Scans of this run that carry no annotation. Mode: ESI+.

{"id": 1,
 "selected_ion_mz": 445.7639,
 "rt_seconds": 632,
 "ions": {"124.9996": 49,"131.0879": 25,"140.9831": 29,"150.1357": 24,"163.0124": 47,"174.9978": 54,"184.0767": 100,"189.0080": 99,"203.0239": 28,"205.0368": 26,"207.0247": 26,"209.0150": 39,"213.0160": 25,"215.0129": 24,"236.0520": 25,"247.0595": 25,"269.2491": 29,"275.0773": 24,"289.1086": 26,"382.1729": 54,"385.1677": 42,"443.3400": 80}}

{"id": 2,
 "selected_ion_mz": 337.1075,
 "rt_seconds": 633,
 "ions": {"83.0900": 12,"135.0041": 8,"141.1100": 10,"147.9838": 6,"155.1374": 4,"211.0897": 7,"241.9866": 5,"256.0931": 5,"277.8878": 4,"335.2312": 9,"337.1067": 100}}

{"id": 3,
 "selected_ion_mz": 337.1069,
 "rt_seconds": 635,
 "ions": {"83.0816": 7,"197.0470": 7,"201.9419": 10,"214.0137": 7,"233.9029": 9,"319.2339": 7,"321.3070": 4,"331.8777": 6,"335.2323": 5,"337.1074": 100}}

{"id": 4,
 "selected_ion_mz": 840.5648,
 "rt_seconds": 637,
 "ions": {"119.0865": 2,"125.0008": 4,"143.0860": 3,"145.1030": 4,"184.0746": 100,"185.0782": 25,"186.0773": 11,"341.3047": 4,"354.3005": 3,"385.2838": 3,"651.5343": 54,"652.5390": 43,"653.5434": 10,"655.5644": 6,"656.5691": 3,"699.5311": 8,"700.5385": 5,"836.6069": 37,"837.5478": 16,"837.6113": 17,"838.5505": 6,"840.5529": 9}}

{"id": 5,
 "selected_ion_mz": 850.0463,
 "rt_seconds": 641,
 "ions": {"86.0943": 4,"117.0931": 7,"146.9823": 11,"175.1312": 4,"184.0753": 28,"185.0798": 4,"221.0753": 4,"305.9749": 6,"651.5461": 4,"673.5178": 9,"675.9884": 8,"734.5475": 5,"797.5094": 9,"808.0011": 100,"809.0147": 20,"810.0098": 5,"834.4990": 7,"846.5427": 4,"846.5945": 6,"847.4639": 9,"847.5793": 9,"850.0424": 29}}

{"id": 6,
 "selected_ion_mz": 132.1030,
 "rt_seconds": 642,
 "ions": {"86.0938": 88,"87.1004": 17,"88.0034": 54,"88.0517": 23,"90.0572": 23,"97.0099": 100,"98.9672": 22,"106.0129": 33,"107.0143": 23,"111.0184": 17,"120.0267": 71,"121.0246": 32,"121.9700": 46,"128.9614": 22,"132.1044": 95}}

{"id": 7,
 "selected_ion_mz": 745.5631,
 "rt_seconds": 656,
 "ions": {"86.0953": 2,"87.0429": 4,"125.0022": 4,"146.9851": 6,"184.0744": 100,"185.0763": 5,"299.0661": 2,"478.3239": 2,"551.5071": 2,"573.4922": 4,"574.4981": 3,"697.4753": 5,"698.4718": 3,"709.3773": 2,"734.5722": 19,"735.5858": 9,"736.5693": 3}}

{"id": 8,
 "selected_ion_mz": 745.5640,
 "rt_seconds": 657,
 "ions": {"86.0963": 6,"146.9840": 13,"184.0747": 100,"185.0791": 6,"551.4971": 3,"552.5101": 2,"573.4867": 4,"603.5406": 2,"734.5707": 14,"735.5684": 11,"736.5693": 3}}

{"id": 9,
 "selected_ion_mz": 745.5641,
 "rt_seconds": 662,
 "ions": {"87.0446": 3,"124.9978": 3,"146.9834": 2,"184.0747": 100,"185.0801": 6,"229.1463": 2,"551.5039": 3,"573.4886": 5,"575.4904": 2,"697.4785": 3,"734.5714": 17,"735.5800": 7,"742.5395": 2,"745.5718": 2}}

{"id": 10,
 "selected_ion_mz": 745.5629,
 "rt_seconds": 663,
 "ions": {"86.0965": 3,"87.0434": 8,"119.0866": 4,"124.9999": 3,"146.9837": 14,"168.0726": 4,"184.0742": 100,"185.0798": 9,"186.0795": 3,"551.5029": 4,"552.5046": 6,"573.4949": 3,"600.5162": 5,"601.5067": 8,"603.5228": 4,"683.5079": 3,"697.4846": 3,"697.5219": 2,"734.5740": 24,"735.5674": 13,"736.5884": 3,"742.5333": 6}}

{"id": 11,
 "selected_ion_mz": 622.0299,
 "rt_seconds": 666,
 "ions": {"168.0151": 3,"206.9759": 3,"243.9379": 2,"257.9583": 3,"264.9323": 2,"274.9175": 2,"290.0023": 2,"331.9600": 2,"332.9352": 3,"333.9520": 3,"415.9770": 3,"441.0331": 3,"475.9783": 5,"477.9824": 4,"558.0225": 5,"573.3666": 4,"619.0926": 2,"619.2886": 4,"619.3649": 23,"620.3682": 10,"620.4781": 3,"622.0318": 100}}

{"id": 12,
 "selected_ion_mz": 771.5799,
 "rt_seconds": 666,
 "ions": {"146.9824": 13,"184.0746": 100,"251.1644": 3,"341.3066": 3,"478.3310": 13,"479.3330": 4,"504.3368": 7,"551.5074": 7,"577.5258": 5,"599.4951": 4,"600.5095": 5,"629.5424": 7,"697.4815": 3,"723.4990": 4,"756.5448": 15,"757.5587": 6,"758.5426": 5,"760.5872": 24,"761.5836": 14,"762.6077": 4,"767.5881": 5,"768.5984": 4}}

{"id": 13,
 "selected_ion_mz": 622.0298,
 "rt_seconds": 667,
 "ions": {"131.0378": 4,"184.9680": 4,"185.9543": 4,"243.9518": 4,"245.9448": 3,"247.9926": 4,"267.9478": 3,"351.9616": 4,"411.9765": 3,"413.9776": 3,"424.8307": 4,"455.9945": 10,"494.0157": 3,"515.3011": 3,"541.0151": 3,"580.0082": 4,"596.6653": 3,"619.3130": 4,"619.3687": 17,"620.3688": 5,"620.4594": 4,"622.0285": 100}}

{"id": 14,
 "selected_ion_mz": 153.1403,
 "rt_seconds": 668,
 "ions": {"112.1170": 4,"135.0930": 7,"135.9236": 6,"153.1414": 100}}

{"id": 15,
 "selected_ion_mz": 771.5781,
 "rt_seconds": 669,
 "ions": {"86.0954": 5,"125.0001": 4,"146.9826": 22,"184.0741": 100,"185.0769": 6,"441.2353": 3,"551.4921": 4,"573.4943": 4,"577.5285": 7,"599.5074": 3,"629.5540": 7,"697.4834": 4,"713.4600": 3,"723.4978": 4,"724.4941": 5,"756.5530": 19,"757.5610": 11,"760.5846": 24,"761.5939": 13,"767.5947": 4,"768.5910": 7,"771.5895": 3}}

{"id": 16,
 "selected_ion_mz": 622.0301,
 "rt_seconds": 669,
 "ions": {"91.8786": 4,"135.1028": 3,"165.0201": 3,"269.9423": 4,"287.9430": 3,"306.9528": 3,"329.9530": 3,"351.9530": 6,"356.9599": 3,"393.9720": 8,"459.0116": 4,"476.0021": 9,"477.9891": 14,"494.0029": 5,"527.3602": 4,"540.0034": 8,"573.3474": 7,"582.9615": 3,"618.5472": 3,"619.3774": 22,"620.3730": 6,"622.0269": 100}}

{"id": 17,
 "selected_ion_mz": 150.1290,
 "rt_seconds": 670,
 "ions": {"123.0838": 4,"124.0609": 4,"133.0085": 6,"135.0708": 10,"135.1058": 8,"150.1296": 100}}

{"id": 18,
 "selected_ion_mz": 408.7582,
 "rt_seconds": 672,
 "ions": {"79.0527": 41,"111.1159": 49,"155.0346": 99,"174.9887": 65,"184.0731": 100,"185.0086": 36,"187.0046": 43,"189.0022": 39,"227.0656": 35,"256.0351": 47,"288.9662": 41,"339.1859": 53,"349.4341": 35,"350.2276": 34,"355.1949": 36,"357.1970": 46,"357.2372": 62,"358.1999": 35,"359.1877": 77,"367.2010": 43,"373.1672": 35,"406.1421": 42}}

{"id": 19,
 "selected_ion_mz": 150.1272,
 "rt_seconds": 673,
 "ions": {"116.9566": 16,"120.0828": 10,"135.1109": 13,"150.1285": 100}}

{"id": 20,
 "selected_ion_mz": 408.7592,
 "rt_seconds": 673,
 "ions": {"86.0982": 98,"122.1049": 47,"125.0066": 52,"158.0155": 41,"159.0027": 75,"163.0175": 78,"179.0139": 34,"182.9942": 38,"188.0267": 39,"191.0207": 36,"199.0657": 38,"211.0060": 41,"212.0207": 41,"272.9934": 72,"330.0318": 38,"331.1802": 59,"331.6758": 45,"339.1818": 55,"357.2047": 61,"359.2006": 42,"396.2939": 100,"406.2475": 44}}

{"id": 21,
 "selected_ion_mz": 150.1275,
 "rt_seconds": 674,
 "ions": {"111.0874": 5,"150.1289": 100}}

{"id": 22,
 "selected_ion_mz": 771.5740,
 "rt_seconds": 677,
 "ions": {"146.9822": 15,"164.0084": 15,"184.0747": 100,"185.0792": 13,"339.2916": 8,"385.2737": 17,"390.2810": 14,"577.5191": 9,"599.5064": 16,"626.5267": 37,"627.5334": 36,"628.5300": 10,"629.4923": 10,"724.5025": 8,"727.4701": 24,"756.5516": 24,"757.5504": 8,"760.5832": 18,"761.5860": 13,"767.5453": 19,"768.5497": 35,"769.5502": 9}}

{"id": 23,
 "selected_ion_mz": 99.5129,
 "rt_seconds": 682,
 "ions": {"88.8656": 5,"89.0029": 13,"97.0092": 100}}

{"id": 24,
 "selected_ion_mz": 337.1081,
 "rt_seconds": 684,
 "ions": {"132.0957": 4,"143.0009": 8,"161.0803": 10,"163.1420": 6,"188.1529": 9,"277.1152": 10,"293.2581": 11,"318.9700": 13,"335.2050": 12,"337.1113": 100}}

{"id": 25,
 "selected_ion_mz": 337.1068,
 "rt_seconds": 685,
 "ions": {"133.1006": 10,"152.0998": 10,"179.0830": 11,"201.0905": 13,"223.1062": 13,"236.2437": 9,"287.2714": 5,"317.2040": 14,"337.1072": 100}}

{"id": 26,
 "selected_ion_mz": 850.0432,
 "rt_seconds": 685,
 "ions": {"87.0446": 25,"117.0531": 7,"117.0924": 14,"146.9788": 11,"184.0735": 16,"189.1321": 8,"233.1777": 15,"247.1794": 12,"284.0035": 8,"303.9839": 12,"478.3263": 13,"504.3597": 7,"599.5213": 7,"676.0057": 9,"723.4926": 8,"724.4908": 7,"782.5540": 15,"783.5698": 15,"807.9995": 100,"808.9943": 9,"809.9922": 10,"850.0541": 48}}

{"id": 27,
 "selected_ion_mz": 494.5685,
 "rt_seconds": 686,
 "ions": {"87.0465": 3,"120.0843": 2,"200.1203": 2,"243.2509": 2,"247.2292": 3,"267.1253": 2,"284.2995": 3,"301.1696": 3,"312.3299": 3,"330.1659": 3,"343.0822": 1,"436.4532": 2,"445.9935": 1,"455.0045": 2,"459.1612": 3,"474.2309": 3,"478.4973": 2,"489.6666": 1,"492.2974": 3,"492.4343": 2,"492.5372": 2,"494.5666": 100}}

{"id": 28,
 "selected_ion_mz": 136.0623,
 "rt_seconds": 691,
 "ions": {"135.9913": 5,"136.0217": 16,"136.0436": 8,"136.0638": 100,"136.1124": 18}}

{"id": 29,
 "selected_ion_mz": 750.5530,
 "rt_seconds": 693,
 "ions": {"146.9837": 36,"184.0747": 100,"185.0757": 16,"363.2928": 14,"364.2776": 6,"385.2700": 21,"386.2783": 10,"551.5095": 8,"568.4972": 8,"573.4886": 11,"609.5214": 58,"610.5258": 21,"611.5249": 6,"692.4657": 9,"697.4823": 16,"709.3817": 31,"710.3865": 15,"712.3893": 6,"746.6177": 7,"747.6098": 27,"748.5283": 16,"748.6024": 12}}

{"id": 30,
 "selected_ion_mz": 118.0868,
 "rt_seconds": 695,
 "ions": {"94.9430": 10,"118.0866": 100}}

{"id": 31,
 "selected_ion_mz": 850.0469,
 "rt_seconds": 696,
 "ions": {"146.9832": 14,"184.0723": 22,"243.9348": 7,"248.1661": 8,"309.9921": 7,"340.2584": 8,"599.4971": 17,"635.9796": 8,"675.9787": 14,"723.4913": 23,"726.5192": 11,"760.5812": 11,"773.0732": 9,"782.5652": 56,"783.5609": 33,"805.5120": 11,"807.9938": 100,"808.3882": 8,"809.0167": 13,"834.4561": 8,"846.5598": 10,"847.5996": 11}}

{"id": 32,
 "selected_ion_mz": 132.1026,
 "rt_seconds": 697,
 "ions": {"86.0951": 96,"87.0879": 22,"97.0096": 26,"98.0042": 25,"106.0147": 19,"109.0188": 100,"111.0192": 84,"112.0207": 30,"118.0245": 20,"120.0243": 30,"121.9637": 15,"130.0632": 11,"132.1037": 88}}

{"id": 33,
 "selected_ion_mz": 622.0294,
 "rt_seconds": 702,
 "ions": {"159.1183": 4,"188.9797": 4,"204.0405": 3,"208.9775": 4,"213.0791": 4,"245.9378": 9,"247.9403": 5,"250.9122": 4,"265.9500": 5,"270.0061": 7,"270.9403": 3,"357.3166": 4,"395.9597": 4,"414.9865": 6,"416.7690": 4,"455.9738": 5,"540.0406": 4,"573.3638": 7,"618.8798": 4,"619.3700": 38,"620.3738": 16,"622.0297": 100}}

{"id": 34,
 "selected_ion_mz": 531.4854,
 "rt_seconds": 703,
 "ions": {"184.1165": 5,"201.0833": 5,"257.1095": 5,"258.0752": 3,"271.2582": 5,"287.1100": 3,"301.9899": 3,"366.1210": 7,"451.4745": 3,"458.4507": 6,"493.2223": 4,"503.3827": 4,"505.3401": 4,"516.8579": 7,"528.3437": 4,"529.3318": 4,"529.4172": 3,"531.4868": 100}}

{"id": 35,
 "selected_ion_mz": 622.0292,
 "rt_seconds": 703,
 "ions": {"115.0761": 5,"160.1083": 5,"244.1648": 4,"244.9277": 4,"245.9350": 7,"287.9456": 5,"302.7022": 5,"331.9537": 8,"337.1063": 8,"364.3864": 5,"413.9785": 6,"458.2889": 5,"475.9991": 5,"477.9226": 6,"477.9850": 6,"540.0115": 5,"558.0030": 5,"578.4429": 4,"619.0646": 7,"619.3606": 50,"620.3776": 12,"622.0307": 100}}

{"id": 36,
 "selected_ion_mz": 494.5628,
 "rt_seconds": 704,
 "ions": {"87.0424": 1,"88.0492": 2,"193.0120": 2,"211.0081": 2,"215.0249": 2,"225.0911": 3,"242.2517": 3,"242.2863": 2,"291.7826": 1,"386.8021": 3,"467.5142": 3,"471.0295": 2,"476.4706": 1,"490.2731": 1,"491.2698": 2,"492.0948": 1,"492.4779": 2,"492.5392": 2,"494.5663": 100}}

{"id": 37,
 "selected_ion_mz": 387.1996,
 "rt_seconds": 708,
 "ions": {"218.9893": 5,"339.3405": 5,"341.1754": 9,"341.1986": 8,"368.2572": 7,"381.9754": 7,"385.1080": 6,"385.2227": 17,"385.2609": 28,"385.2965": 54,"387.2017": 100}}

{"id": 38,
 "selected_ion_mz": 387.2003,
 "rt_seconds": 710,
 "ions": {"146.8254": 3,"279.2458": 4,"283.1545": 4,"333.1506": 6,"339.0151": 8,"339.3448": 4,"341.1915": 4,"349.2675": 6,"385.2607": 21,"385.3000": 25,"387.2008": 100}}

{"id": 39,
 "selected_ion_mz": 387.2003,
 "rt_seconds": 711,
 "ions": {"80.9451": 7,"109.0708": 10,"111.1202": 7,"243.2848": 12,"271.9752": 7,"295.2918": 6,"301.1818": 7,"330.1723": 8,"339.3394": 12,"341.2002": 6,"342.2050": 13,"385.2587": 44,"385.3045": 32,"387.1999": 100}}

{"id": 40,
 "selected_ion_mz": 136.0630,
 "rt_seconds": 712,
 "ions": {"119.0328": 6,"136.0623": 100}}

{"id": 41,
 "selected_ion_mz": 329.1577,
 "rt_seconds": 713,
 "ions": {"169.0764": 6,"174.9978": 15,"223.9766": 7,"225.1181": 15,"235.8837": 4,"240.8787": 9,"245.8810": 8,"257.8937": 9,"259.0889": 8,"263.8884": 6,"265.8827": 5,"272.1169": 4,"281.9022": 8,"282.2784": 8,"283.1590": 21,"285.8293": 12,"308.1727": 7,"310.3071": 12,"327.0173": 7,"327.2041": 9,"327.3435": 7,"329.1614": 100}}

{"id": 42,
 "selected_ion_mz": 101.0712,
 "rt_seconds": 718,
 "ions": {"100.0153": 11,"100.0420": 5,"100.1117": 8,"101.0723": 100}}

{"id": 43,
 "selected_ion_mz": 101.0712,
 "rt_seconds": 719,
 "ions": {"99.0039": 7,"101.0715": 100}}

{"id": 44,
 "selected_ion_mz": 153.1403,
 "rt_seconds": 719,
 "ions": {"133.9306": 6,"153.1400": 100}}

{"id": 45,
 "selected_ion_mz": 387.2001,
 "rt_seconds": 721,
 "ions": {"119.0839": 5,"284.8248": 5,"288.2332": 7,"339.3486": 9,"341.1908": 19,"342.1983": 7,"354.1261": 5,"371.2251": 5,"385.0190": 5,"385.2533": 31,"385.2981": 19,"387.1996": 100}}

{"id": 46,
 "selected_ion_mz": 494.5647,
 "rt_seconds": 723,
 "ions": {"99.0776": 2,"135.9713": 2,"137.0111": 2,"158.0751": 2,"171.0144": 2,"207.0131": 3,"242.2875": 6,"244.2661": 2,"245.2635": 2,"250.9451": 2,"272.2670": 3,"272.3030": 5,"287.2527": 2,"328.0742": 2,"367.8698": 2,"388.1380": 2,"436.2978": 2,"450.9936": 2,"453.3313": 2,"483.2784": 2,"490.9735": 2,"494.5673": 100}}

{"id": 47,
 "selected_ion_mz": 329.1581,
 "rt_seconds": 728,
 "ions": {"101.0717": 8,"140.1153": 7,"162.9106": 5,"165.0027": 13,"175.0396": 7,"194.8627": 6,"195.8721": 8,"210.0449": 8,"216.1845": 7,"237.8923": 7,"240.2749": 5,"243.8865": 6,"247.8837": 7,"263.8915": 8,"265.9001": 10,"272.9093": 9,"281.8963": 7,"286.1773": 5,"327.1314": 6,"327.1710": 8,"329.1570": 100}}

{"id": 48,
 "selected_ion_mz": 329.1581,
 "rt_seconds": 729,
 "ions": {"98.9821": 9,"116.9735": 16,"117.9602": 8,"122.0616": 12,"162.9139": 10,"164.0969": 9,"189.0840": 9,"207.1234": 11,"233.8523": 7,"243.8821": 8,"253.9163": 13,"258.8786": 9,"263.8916": 8,"273.1097": 10,"281.9038": 16,"282.2680": 7,"286.3290": 12,"304.9832": 7,"307.1807": 9,"327.1612": 12,"327.1999": 15,"329.1554": 100}}

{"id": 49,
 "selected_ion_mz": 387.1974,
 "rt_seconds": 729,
 "ions": {"75.0559": 5,"80.9456": 7,"92.0577": 5,"117.9600": 4,"133.9686": 7,"135.0772": 7,"159.0368": 5,"210.9925": 5,"294.0026": 4,"304.9987": 8,"320.9837": 4,"323.9821": 6,"327.2339": 4,"341.1439": 5,"341.1831": 9,"345.1301": 5,"346.9565": 5,"363.8219": 8,"385.2066": 15,"385.2590": 42,"385.2954": 23,"387.1980": 100}}

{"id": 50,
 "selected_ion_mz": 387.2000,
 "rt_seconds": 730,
 "ions": {"116.9739": 6,"205.0225": 7,"220.0271": 6,"291.2357": 8,"327.1002": 10,"339.3510": 9,"341.2005": 24,"348.1477": 6,"355.2394": 11,"371.2145": 6,"385.2081": 13,"385.2536": 72,"385.2934": 27,"387.2013": 100}}

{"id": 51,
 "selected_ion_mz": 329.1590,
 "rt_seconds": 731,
 "ions": {"105.0334": 8,"109.0217": 6,"149.0592": 8,"184.8918": 14,"207.1786": 13,"211.8883": 5,"222.8623": 8,"230.8887": 7,"232.8832": 11,"235.9060": 8,"252.9021": 6,"258.8829": 7,"262.8761": 7,"263.8926": 20,"273.0872": 9,"280.9042": 9,"281.9010": 19,"284.2612": 11,"286.3161": 17,"286.9094": 8,"326.0050": 8,"329.1586": 100}}

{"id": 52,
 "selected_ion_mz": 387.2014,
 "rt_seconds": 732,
 "ions": {"80.9463": 6,"314.9606": 11,"320.8314": 8,"331.1962": 5,"341.1565": 7,"341.1859": 9,"341.2267": 6,"342.1868": 14,"343.1414": 6,"344.1985": 10,"345.0408": 8,"353.2856": 9,"356.2498": 7,"361.1563": 8,"371.2125": 5,"377.8378": 4,"380.8404": 4,"385.2595": 53,"385.4041": 4,"387.2030": 100}}

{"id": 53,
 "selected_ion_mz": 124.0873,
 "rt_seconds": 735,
 "ions": {"122.0132": 3,"124.0868": 100}}

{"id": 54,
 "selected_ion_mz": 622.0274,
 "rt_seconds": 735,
 "ions": {"83.0864": 4,"87.0428": 4,"165.9353": 3,"227.9841": 4,"231.0626": 4,"248.9156": 4,"261.9048": 4,"264.9460": 3,"287.1833": 3,"291.9366": 4,"429.2673": 4,"433.2653": 3,"455.9905": 3,"475.2859": 4,"540.0051": 8,"571.7792": 4,"573.3529": 7,"574.3713": 4,"618.5814": 13,"619.3708": 45,"620.3677": 14,"622.0303": 100}}

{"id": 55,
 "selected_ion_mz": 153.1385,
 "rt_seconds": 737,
 "ions": {"92.8946": 4,"97.0786": 4,"125.9654": 6,"153.1405": 100}}

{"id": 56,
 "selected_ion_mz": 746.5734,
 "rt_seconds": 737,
 "ions": {"133.1014": 4,"155.0888": 3,"184.0743": 33,"189.1326": 3,"195.0067": 3,"260.7879": 3,"308.2927": 3,"339.2874": 5,"361.2773": 5,"391.2930": 3,"602.5237": 3,"605.4656": 10,"605.5530": 100,"606.5558": 34,"607.5604": 16,"609.5154": 5,"743.5275": 5,"743.5532": 5,"744.4368": 3,"744.4975": 7,"744.5679": 4,"746.5801": 52}}

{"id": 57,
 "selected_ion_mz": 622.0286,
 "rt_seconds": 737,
 "ions": {"133.0919": 11,"139.0405": 7,"168.0716": 5,"226.9756": 7,"229.1433": 6,"272.9163": 7,"286.0025": 5,"311.9414": 8,"331.9534": 9,"371.2370": 5,"393.9678": 13,"397.9688": 6,"462.2524": 8,"539.9985": 14,"573.3607": 17,"574.3664": 10,"618.5645": 6,"619.3629": 75,"619.9486": 6,"620.3710": 29,"620.4456": 6,"622.0272": 100}}

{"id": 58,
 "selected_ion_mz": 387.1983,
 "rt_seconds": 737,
 "ions": {"213.2030": 8,"214.1219": 6,"217.0412": 3,"296.1923": 5,"330.3320": 6,"333.7940": 4,"339.3612": 10,"341.1915": 6,"342.2021": 4,"347.2594": 5,"347.3354": 7,"368.2603": 7,"385.2636": 45,"385.2976": 9,"385.3304": 6,"387.2021": 100}}

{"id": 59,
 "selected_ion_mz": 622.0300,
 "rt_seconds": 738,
 "ions": {"139.0764": 7,"200.1220": 5,"212.9141": 9,"227.9225": 5,"243.9401": 5,"247.9372": 7,"322.1999": 5,"352.0295": 5,"456.3415": 5,"469.3152": 5,"475.9898": 8,"477.9900": 8,"540.0073": 11,"558.0223": 7,"573.3652": 8,"574.3731": 11,"618.5862": 7,"619.3622": 73,"620.3177": 8,"620.3699": 31,"620.4252": 7,"622.0310": 100}}

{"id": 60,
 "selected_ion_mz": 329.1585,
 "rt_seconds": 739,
 "ions": {"80.9472": 9,"117.9598": 9,"200.1061": 7,"217.0351": 10,"233.8982": 6,"240.1065": 7,"240.8748": 7,"248.8989": 8,"258.8841": 8,"262.8891": 9,"263.8912": 16,"264.8958": 6,"281.9047": 14,"283.1505": 13,"283.2796": 9,"285.9091": 10,"286.9094": 6,"286.9967": 9,"289.1497": 11,"309.2862": 6,"327.2470": 6,"329.1558": 100}}

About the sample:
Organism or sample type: Mus musculus
Mass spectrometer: Bruker impact HD (Q-TOF)
Preparation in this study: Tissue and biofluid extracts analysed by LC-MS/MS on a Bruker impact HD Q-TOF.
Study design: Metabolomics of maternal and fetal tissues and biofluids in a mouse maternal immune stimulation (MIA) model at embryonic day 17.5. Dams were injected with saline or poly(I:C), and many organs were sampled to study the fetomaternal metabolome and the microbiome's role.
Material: maternal brain
Treatment: poly(I:C) (maternal immune stimulation)
Time: embryonic day 17.5
Study: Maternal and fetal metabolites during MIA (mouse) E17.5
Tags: Microbiome, pregnancy, fetomaternal
